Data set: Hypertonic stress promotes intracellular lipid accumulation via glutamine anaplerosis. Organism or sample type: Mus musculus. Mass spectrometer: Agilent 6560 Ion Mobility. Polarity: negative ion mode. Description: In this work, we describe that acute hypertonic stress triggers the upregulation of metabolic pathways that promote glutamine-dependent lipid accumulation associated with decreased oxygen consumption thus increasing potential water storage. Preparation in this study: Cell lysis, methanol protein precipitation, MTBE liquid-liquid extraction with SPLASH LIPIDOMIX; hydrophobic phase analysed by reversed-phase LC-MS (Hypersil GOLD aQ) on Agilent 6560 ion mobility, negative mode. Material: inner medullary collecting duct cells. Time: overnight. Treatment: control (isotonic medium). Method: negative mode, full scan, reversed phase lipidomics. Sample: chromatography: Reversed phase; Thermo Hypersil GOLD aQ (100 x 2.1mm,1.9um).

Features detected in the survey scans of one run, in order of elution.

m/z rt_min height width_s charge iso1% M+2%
483.018 28.91 8.9e3 13 1 20 -
515.021 28.91 8.6e3 32 - - -
353.008 29.01 8.5e3 41 - - -
229.145 29.03 1.6e4 8 1 16 -
451.006 29.04 9.7e3 17 - - -
264.994 29.07 9.4e3 76 - - -
295.001 29.07 8.2e3 42 - - -
272.996 29.14 8.0e3 29 - - -
305.000 29.17 9.7e3 13 - - -
336.998 29.19 1.2e4 11 - - -
419.011 29.21 1.1e4 54 - - -
298.998 29.21 1.0e4 19 - - -
244.995 29.22 7.8e3 4 - - -
343.004 29.24 8.3e3 76 - - -
409.003 29.27 9.3e3 45 - - -
303.002 29.27 8.3e3 19 - - -
319.001 29.29 1.2e4 95 - - -
419.011 29.29 9.5e3 6 - - -
321.006 29.29 8.7e3 50 - - -
361.008 29.31 1.0e4 61 - - -
315.002 29.32 7.9e3 75 - - -
252.992 29.32 7.7e3 51 - - -
431.013 29.34 9.7e3 80 - - -
337.001 29.42 1.1e4 38 - - -
533.022 29.47 1.0e4 64 1 22 -
353.001 29.49 9.2e3 12 - - -
495.018 29.51 9.7e3 46 - - -
361.005 29.51 8.1e3 6 - - -
459.015 29.52 9.2e3 66 - - -
243.160 29.54 2.0e4 9 1 16 -
615.029 29.74 1.0e4 45 - - -
511.234 29.80 8.7e3 9 - - -
304.999 29.84 7.9e3 12 - - -
